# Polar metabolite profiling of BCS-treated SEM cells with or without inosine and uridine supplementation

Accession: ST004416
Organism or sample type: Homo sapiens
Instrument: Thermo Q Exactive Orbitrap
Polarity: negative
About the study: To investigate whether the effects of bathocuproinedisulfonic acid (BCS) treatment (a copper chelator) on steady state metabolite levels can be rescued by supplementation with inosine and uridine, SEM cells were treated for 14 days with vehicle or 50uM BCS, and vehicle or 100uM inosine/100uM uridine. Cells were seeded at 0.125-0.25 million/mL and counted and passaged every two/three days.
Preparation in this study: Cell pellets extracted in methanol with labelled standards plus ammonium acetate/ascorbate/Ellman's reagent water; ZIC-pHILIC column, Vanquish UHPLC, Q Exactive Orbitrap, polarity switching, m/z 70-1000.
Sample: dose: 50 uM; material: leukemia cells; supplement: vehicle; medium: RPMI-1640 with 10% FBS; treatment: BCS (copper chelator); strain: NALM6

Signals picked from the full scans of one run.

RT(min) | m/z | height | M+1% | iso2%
11.01 | 304.996 | 1.1e7 | 8 | 2
11.01 | 307.011 | 9.4e6 | 9 | 2
11.01 | 94.981 | 4.0e6 | - | -
11.01 | 303.999 | 2.6e6 | - | -
11.01 | 306.015 | 2.1e6 | - | -
11.07 | 88.988 | 6.2e7 | 2 | 1
11.07 | 220.940 | 1.0e7 | 4 | 4
11.07 | 298.917 | 3.8e6 | - | -
11.07 | 148.956 | 3.0e6 | 3 | 3
11.23 | 205.000 | 4.3e6 | 7 | 2
11.23 | 96.960 | 3.2e6 | - | -
11.27 | 409.043 | 6.9e6 | 14 | 4
11.31 | 94.981 | 3.9e6 | - | -
11.31 | 96.960 | 3.6e6 | - | -
11.37 | 391.033 | 3.9e6 | - | -
11.42 | 191.021 | 2.5e7 | 7 | 1
11.42 | 129.021 | 3.8e6 | - | -
11.44 | 154.016 | 5.5e6 | - | -
11.44 | 111.010 | 2.5e6 | - | -
11.48 | 198.005 | 2.2e6 | - | -
11.54 | 338.989 | 1.2e7 | 7 | 3
11.62 | 96.960 | 2.7e6 | - | -
11.64 | 94.981 | 4.0e6 | - | -
11.66 | 363.038 | 1.2e7 | - | -
11.70 | 88.988 | 3.2e6 | - | -
11.72 | 362.041 | 3.1e6 | - | -
11.74 | 106.997 | 2.7e6 | - | -
11.80 | 381.048 | 2.6e7 | 14 | 3
11.82 | 380.052 | 6.2e6 | - | -
11.84 | 106.997 | 6.8e6 | - | -
11.84 | 94.981 | 4.0e6 | - | -
11.86 | 304.079 | 3.4e6 | 10 | -
11.90 | 129.021 | 8.2e6 | 8 | -
11.90 | 197.978 | 4.3e6 | - | -
11.90 | 122.992 | 3.0e6 | 9 | 29
11.90 | 200.986 | 2.2e6 | 15 | -
11.93 | 152.990 | 7.2e6 | 11 | 10
11.95 | 197.987 | 5.8e8 | 8 | 5
11.95 | 173.010 | 8.7e6 | 6 | -
11.97 | 153.998 | 1.2e8 | 6 | 4
11.97 | 124.000 | 1.6e7 | 6 | 5
11.97 | 106.997 | 9.7e6 | 7 | 8
11.97 | 151.995 | 3.1e6 | 7 | 29
11.97 | 108.005 | 2.7e6 | - | -
11.99 | 129.021 | 7.7e6 | - | -
11.99 | 110.992 | 2.6e6 | 7 | -
12.01 | 197.995 | 3.0e6 | - | -
12.03 | 116.984 | 2.5e6 | - | -
12.07 | 129.021 | 5.8e6 | - | -
12.29 | 116.984 | 1.2e7 | 3 | 1
12.29 | 337.041 | 7.1e6 | 13 | 3
12.29 | 129.021 | 3.1e6 | - | -
12.39 | 94.981 | 4.1e6 | - | -
12.41 | 427.054 | 3.1e6 | 17 | -
12.43 | 521.983 | 3.3e6 | 11 | 4
12.43 | 312.036 | 3.0e6 | 14 | 3
12.43 | 543.951 | 2.1e6 | 24 | 15
12.45 | 409.043 | 2.8e6 | 15 | 4
12.53 | 129.021 | 2.3e6 | - | -
12.57 | 94.981 | 4.0e6 | - | -
12.59 | 189.005 | 1.2e7 | 8 | 1
12.61 | 198.005 | 3.7e6 | - | -
12.70 | 347.026 | 2.0e7 | 14 | 3
12.82 | 187.967 | 2.1e6 | 5 | 5
12.96 | 127.005 | 7.4e6 | 6 | 1
13.04 | 337.041 | 8.8e6 | 12 | 3
13.14 | 302.052 | 3.6e6 | 13 | 2
13.16 | 320.062 | 8.3e6 | 12 | 2
13.34 | 289.020 | 4.3e6 | 12 | 2
13.42 | 129.021 | 2.2e6 | - | -
13.74 | 347.026 | 1.0e7 | 13 | 3
13.86 | 94.981 | 3.9e6 | - | -
13.96 | 173.105 | 8.3e6 | 7 | -
15.07 | 410.960 | 3.4e7 | 17 | 8
15.15 | 94.981 | 3.8e6 | - | -
15.67 | 94.981 | 3.6e6 | - | -
15.91 | 94.981 | 3.7e6 | - | -
16.29 | 94.981 | 3.9e6 | - | -
16.46 | 94.981 | 3.7e6 | - | -
16.94 | 94.981 | 3.9e6 | - | -
17.14 | 94.981 | 3.6e6 | - | -
17.39 | 94.981 | 3.4e6 | - | -
